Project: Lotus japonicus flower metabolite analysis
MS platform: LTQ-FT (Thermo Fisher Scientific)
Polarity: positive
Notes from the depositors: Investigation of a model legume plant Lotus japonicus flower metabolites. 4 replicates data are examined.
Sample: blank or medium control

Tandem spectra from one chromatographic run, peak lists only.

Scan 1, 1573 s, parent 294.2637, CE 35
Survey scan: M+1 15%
>30%: m/z 249.0314
5-30%: m/z 250.0734
<5%: m/z 173.1023 / 251.1457

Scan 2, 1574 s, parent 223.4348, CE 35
>30%: m/z 207.0254
<5%: m/z 205.0796 / 176.9833

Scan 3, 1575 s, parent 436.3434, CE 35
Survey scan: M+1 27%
>30%: m/z 390.9456
5-30%: m/z 391.9316 / 390.2969
<5%: m/z 416.9718 / 149.0528 / 418.9237 / 279.0945 / 389.0158 / 394.7481

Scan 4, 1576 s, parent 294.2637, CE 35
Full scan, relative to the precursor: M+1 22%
>30%: m/z 249.0363
5-30%: m/z 250.0697
<5%: m/z 173.0508

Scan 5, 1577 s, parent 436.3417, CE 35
>30%: m/z 390.9408
5-30%: m/z 391.9498
<5%: m/z 416.8454 / 278.8893 / 148.9755 / 388.8865 / 418.1360 / 260.8915

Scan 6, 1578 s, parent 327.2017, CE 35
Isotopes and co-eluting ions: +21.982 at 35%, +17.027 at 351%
>30%: m/z 283.2088
5-30%: m/z 133.1017 / 177.0622 / 221.1203 / 239.0895
<5%: m/z 309.0034 / 134.1047 / 178.1970

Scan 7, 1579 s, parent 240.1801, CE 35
>30%: m/z 195.0762 / 133.0109
5-30%: m/z 89.1047 / 176.9975 / 196.2191
<5%: m/z 151.1299 / 134.1513 / 221.0155

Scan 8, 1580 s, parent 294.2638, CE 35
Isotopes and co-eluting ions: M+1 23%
>30%: m/z 249.0538
5-30%: m/z 250.0475
<5%: m/z 172.9966

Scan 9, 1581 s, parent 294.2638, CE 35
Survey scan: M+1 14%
>30%: m/z 249.0665
5-30%: m/z 250.0276
<5%: m/z 173.0107

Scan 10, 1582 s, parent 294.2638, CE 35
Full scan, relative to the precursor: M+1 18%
>30%: m/z 248.9870
5-30%: m/z 250.0149
<5%: m/z 173.0319 / 251.0940

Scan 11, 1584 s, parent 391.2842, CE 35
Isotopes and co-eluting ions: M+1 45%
>30%: m/z 149.0191
5-30%: m/z 278.8957 / 166.9281 / 150.1011
<5%: m/z 345.0244 / 168.0170 / 280.2045 / 351.0171 / 348.9214 / 372.9841 / 349.9748 / 258.9956 / 344.0579

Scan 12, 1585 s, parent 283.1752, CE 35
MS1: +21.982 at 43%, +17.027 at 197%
>30%: m/z 239.0733
5-30%: m/z 133.1001 / 177.1425 / 89.0701
<5%: m/z 195.0988 / 265.0770 / 220.9406

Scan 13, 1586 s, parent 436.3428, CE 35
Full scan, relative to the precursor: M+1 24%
>30%: m/z 390.9593
5-30%: m/z 392.1312
<5%: m/z 149.1318 / 416.9603 / 279.1056 / 395.0047 / 388.9626

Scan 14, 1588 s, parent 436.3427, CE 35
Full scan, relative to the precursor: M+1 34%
>30%: m/z 390.9051
5-30%: m/z 391.9261
<5%: m/z 388.9824 / 417.1584 / 149.0140 / 418.0981 / 419.0018

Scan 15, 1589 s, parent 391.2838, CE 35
>30%: m/z 148.9870 / 278.9357
5-30%: m/z 166.9140 / 150.0868
<5%: m/z 350.8940 / 349.9568 / 279.9984 / 373.1885 / 370.7206 / 259.7808 / 371.9602 / 375.3346 / 168.0541 / 354.9739 / 326.8766 / 349.1364

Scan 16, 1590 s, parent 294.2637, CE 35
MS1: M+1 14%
>30%: m/z 249.0269
5-30%: m/z 250.0571
<5%: m/z 173.1070

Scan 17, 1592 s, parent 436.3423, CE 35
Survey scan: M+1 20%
>30%: m/z 390.9074
5-30%: m/z 392.0305
<5%: m/z 416.9283 / 278.9240 / 149.0678 / 388.8178 / 418.9518

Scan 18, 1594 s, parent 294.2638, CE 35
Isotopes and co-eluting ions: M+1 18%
>30%: m/z 249.0104
5-30%: m/z 250.0520
<5%: m/z 173.0268

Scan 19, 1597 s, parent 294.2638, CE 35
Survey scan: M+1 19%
>30%: m/z 249.0121
5-30%: m/z 250.0099
<5%: m/z 173.0964

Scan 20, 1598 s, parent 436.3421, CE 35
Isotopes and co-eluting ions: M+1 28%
>30%: m/z 390.9618
5-30%: m/z 391.9494
<5%: m/z 416.9267 / 418.0107 / 149.1225 / 419.1592 / 388.9730 / 394.9969 / 278.9807

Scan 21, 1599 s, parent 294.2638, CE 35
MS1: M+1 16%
>30%: m/z 249.0143
5-30%: m/z 250.0104
<5%: m/z 173.0367

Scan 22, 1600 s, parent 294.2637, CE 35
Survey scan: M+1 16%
>30%: m/z 249.0030
5-30%: m/z 250.0346
<5%: m/z 173.0175

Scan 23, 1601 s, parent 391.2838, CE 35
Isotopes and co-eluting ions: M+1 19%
>30%: m/z 149.0057
5-30%: m/z 278.9293 / 166.9220 / 373.2188
<5%: m/z 150.0927 / 372.1407 / 259.9821 / 350.9480 / 279.9470 / 349.8394 / 354.8262 / 168.0324 / 374.3477 / 344.9337 / 348.8497 / 327.0319 / 332.3961

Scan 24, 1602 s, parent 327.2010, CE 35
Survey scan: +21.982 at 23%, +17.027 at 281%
>30%: m/z 283.1097
5-30%: m/z 133.0023 / 177.0931
<5%: m/z 221.2175 / 239.1086 / 284.9600 / 250.9408 / 309.1172 / 286.8360 / 195.1909

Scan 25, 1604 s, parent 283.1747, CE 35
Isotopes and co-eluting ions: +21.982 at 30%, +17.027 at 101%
>30%: m/z 239.1424
5-30%: m/z 133.1264 / 176.9715
<5%: m/z 89.0907 / 195.2368 / 265.0579 / 221.2032

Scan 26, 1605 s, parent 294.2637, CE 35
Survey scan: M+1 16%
>30%: m/z 249.0727
5-30%: m/z 250.0661
<5%: m/z 172.9780

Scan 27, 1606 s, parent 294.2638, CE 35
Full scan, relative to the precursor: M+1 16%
>30%: m/z 249.0295
5-30%: m/z 250.0660
<5%: m/z 173.0442 / 251.0616

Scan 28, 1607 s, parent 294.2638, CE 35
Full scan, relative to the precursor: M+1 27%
>30%: m/z 249.0603
5-30%: m/z 250.0403
<5%: m/z 172.9643 / 251.1123

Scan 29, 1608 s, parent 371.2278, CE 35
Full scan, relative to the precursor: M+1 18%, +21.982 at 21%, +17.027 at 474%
>30%: m/z 327.1035
5-30%: m/z 133.0554 / 176.9898
<5%: m/z 220.9919 / 283.1866 / 265.1331 / 353.0249 / 309.1197 / 239.2129 / 325.1334 / 177.9930

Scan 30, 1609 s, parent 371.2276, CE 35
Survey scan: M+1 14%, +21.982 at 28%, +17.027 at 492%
>30%: m/z 327.1163
5-30%: m/z 133.0427 / 177.0116 / 283.1654 / 221.0974
<5%: m/z 265.1647 / 353.0763 / 239.2332 / 178.0927 / 308.9980 / 134.1209

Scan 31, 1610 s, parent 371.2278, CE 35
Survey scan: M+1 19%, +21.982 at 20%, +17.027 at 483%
>30%: m/z 327.2242
5-30%: m/z 133.0904 / 177.0213 / 283.1707 / 220.9863
<5%: m/z 265.1089 / 353.1066 / 308.9489 / 134.1179 / 221.9300 / 178.1100 / 174.9764 / 328.2320

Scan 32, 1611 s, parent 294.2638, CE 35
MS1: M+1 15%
>30%: m/z 249.0417
5-30%: m/z 250.0540
<5%: m/z 173.1062 / 251.0999

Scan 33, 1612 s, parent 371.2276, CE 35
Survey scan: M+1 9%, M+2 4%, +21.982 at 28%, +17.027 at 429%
>30%: m/z 327.1875
5-30%: m/z 133.0790 / 177.0352 / 283.2678 / 220.9693 / 265.0373
<5%: m/z 353.0111 / 309.1414 / 134.1303 / 178.1487 / 328.3018 / 284.2892 / 266.0424 / 324.9099

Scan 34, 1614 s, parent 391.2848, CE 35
>30%: m/z 373.1612 / 372.2124 / 149.0003
5-30%: m/z 278.9248 / 166.9510 / 374.1666 / 260.7394
<5%: m/z 150.0841 / 370.9883 / 349.8214 / 349.0584 / 259.8086 / 351.0146 / 309.1934 / 168.1619 / 343.8533

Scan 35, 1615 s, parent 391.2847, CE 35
>30%: m/z 372.2165 / 373.1952 / 148.9736
5-30%: m/z 278.9700 / 166.9956 / 374.1746 / 260.7648
<5%: m/z 149.9746 / 259.9716 / 349.9321 / 351.0247 / 375.2376 / 345.0590 / 348.9737 / 279.9190

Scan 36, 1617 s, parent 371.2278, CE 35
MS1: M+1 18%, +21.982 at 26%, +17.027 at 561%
>30%: m/z 327.2041
5-30%: m/z 133.0739 / 177.0529 / 283.1663 / 220.9793 / 265.0226 / 353.1912
<5%: m/z 239.1965 / 309.1149 / 178.0132 / 131.0963 / 266.1019 / 134.1329 / 328.0929 / 284.2733

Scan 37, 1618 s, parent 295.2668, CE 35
>30%: m/z 249.0395
5-30%: m/z 250.0075
<5%: m/z 173.0795 / 251.0517

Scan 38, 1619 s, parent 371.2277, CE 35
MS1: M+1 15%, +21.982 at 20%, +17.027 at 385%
>30%: m/z 327.1538
5-30%: m/z 133.0862 / 177.0426 / 283.2110 / 220.9880
<5%: m/z 265.0515 / 353.1631 / 239.2076 / 309.2693 / 178.1422

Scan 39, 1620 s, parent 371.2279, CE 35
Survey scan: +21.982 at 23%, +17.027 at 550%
>30%: m/z 327.1213
5-30%: m/z 133.0600 / 176.9785 / 283.1290
<5%: m/z 221.0666 / 265.1815 / 352.9001 / 309.0249 / 178.1551

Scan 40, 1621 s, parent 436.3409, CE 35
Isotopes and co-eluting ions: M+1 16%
>30%: m/z 390.9138
5-30%: m/z 391.9219
<5%: m/z 417.0064 / 260.7656 / 149.0058 / 419.0577 / 388.9900 / 278.9283

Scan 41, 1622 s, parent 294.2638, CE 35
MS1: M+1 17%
>30%: m/z 249.0783
5-30%: m/z 250.0698
<5%: m/z 173.0283 / 251.1019

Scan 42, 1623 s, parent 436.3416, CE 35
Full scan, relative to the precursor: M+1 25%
>30%: m/z 390.9688
5-30%: m/z 392.0057
<5%: m/z 417.0005 / 149.0644 / 279.0011 / 419.2087 / 418.0948 / 394.9164

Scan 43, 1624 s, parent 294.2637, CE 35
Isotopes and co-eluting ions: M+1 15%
>30%: m/z 249.0104
5-30%: m/z 250.0345
<5%: m/z 173.1284

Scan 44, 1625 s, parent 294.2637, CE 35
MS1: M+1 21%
>30%: m/z 249.0054
5-30%: m/z 250.0036
<5%: m/z 173.0034 / 251.1069

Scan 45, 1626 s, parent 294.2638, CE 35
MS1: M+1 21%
>30%: m/z 249.0568
5-30%: m/z 250.0997
<5%: m/z 172.9153 / 251.1043

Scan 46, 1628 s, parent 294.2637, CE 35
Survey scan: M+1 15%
>30%: m/z 249.0269
5-30%: m/z 250.0640
<5%: m/z 173.0311

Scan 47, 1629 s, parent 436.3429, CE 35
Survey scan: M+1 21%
>30%: m/z 390.9287
5-30%: m/z 392.0805
<5%: m/z 416.8489 / 149.0377 / 278.8936 / 355.1399 / 417.9037

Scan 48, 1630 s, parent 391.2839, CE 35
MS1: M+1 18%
>30%: m/z 148.9669 / 278.9473
5-30%: m/z 166.9637 / 373.2415 / 149.9702
<5%: m/z 372.2256 / 280.0060 / 350.9570 / 349.9207 / 344.9334 / 349.0267 / 374.2932 / 376.7109 / 345.9153 / 344.2111

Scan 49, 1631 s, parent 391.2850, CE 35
>30%: m/z 148.9651 / 278.9290
5-30%: m/z 166.9718 / 373.1937
<5%: m/z 372.1761 / 149.9984 / 350.8824 / 374.1913 / 345.0255 / 280.0009 / 349.9050 / 121.1457 / 370.9359

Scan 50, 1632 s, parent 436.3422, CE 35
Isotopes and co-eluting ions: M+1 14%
>30%: m/z 390.9301
5-30%: m/z 392.1190
<5%: m/z 419.1171 / 279.0109 / 260.7385 / 149.0741 / 416.8494

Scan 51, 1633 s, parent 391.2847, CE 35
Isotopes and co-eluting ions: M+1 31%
>30%: m/z 148.9667
5-30%: m/z 278.8687 / 166.8981 / 373.1847 / 372.2400 / 149.9894
<5%: m/z 350.9457 / 344.9405 / 279.7664 / 348.9792 / 259.9626 / 344.1925 / 349.9107 / 371.0111 / 374.2974 / 167.9865 / 354.9492

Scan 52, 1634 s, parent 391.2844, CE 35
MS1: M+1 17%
>30%: m/z 149.0015 / 278.9063
5-30%: m/z 166.9682 / 373.1855 / 150.0206 / 372.1182
<5%: m/z 280.0455 / 350.9466 / 349.9625 / 374.1760 / 259.8018 / 348.9433 / 366.9284 / 370.8521 / 167.9989

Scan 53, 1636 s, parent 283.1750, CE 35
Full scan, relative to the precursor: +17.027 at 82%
>30%: m/z 239.0929
5-30%: m/z 133.1210 / 177.0430
<5%: m/z 89.0677 / 195.1354 / 265.0553

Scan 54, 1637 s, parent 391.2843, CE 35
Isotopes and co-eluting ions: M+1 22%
>30%: m/z 149.0165 / 278.8472
5-30%: m/z 167.0435 / 373.1404 / 150.1203
<5%: m/z 372.1530 / 280.0590 / 350.9605 / 344.7348 / 374.2650 / 259.8740 / 349.7260 / 167.9055 / 346.3597 / 370.9377 / 348.8997 / 375.1700

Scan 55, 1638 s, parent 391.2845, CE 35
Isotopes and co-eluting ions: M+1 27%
>30%: m/z 148.9893 / 278.9250
5-30%: m/z 166.9814 / 373.3406
<5%: m/z 372.1069 / 149.9853 / 279.9433 / 350.9285 / 350.0540 / 349.0893 / 344.1953 / 375.1402 / 259.7513 / 374.1847 / 371.0255 / 168.1064 / 345.1545

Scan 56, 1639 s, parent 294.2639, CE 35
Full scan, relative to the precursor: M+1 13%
>30%: m/z 249.0638
5-30%: m/z 250.0684
<5%: m/z 172.9843 / 251.1639

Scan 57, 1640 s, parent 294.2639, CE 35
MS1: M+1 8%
>30%: m/z 249.0641
5-30%: m/z 250.0672
<5%: m/z 173.0726

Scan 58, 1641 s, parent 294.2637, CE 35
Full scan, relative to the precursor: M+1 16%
>30%: m/z 249.0296
5-30%: m/z 250.0734
<5%: m/z 173.0807 / 251.2149

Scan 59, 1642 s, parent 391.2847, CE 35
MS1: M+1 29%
>30%: m/z 149.0114
5-30%: m/z 278.8862 / 166.9528 / 373.1112 / 372.1187
<5%: m/z 150.1051 / 349.9521 / 349.0296 / 345.1475 / 350.9393 / 279.8773 / 354.9395 / 374.2122 / 167.8634 / 370.9749

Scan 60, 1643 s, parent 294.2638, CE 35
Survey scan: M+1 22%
>30%: m/z 249.0631
5-30%: m/z 250.1150
<5%: m/z 173.0528 / 251.1724
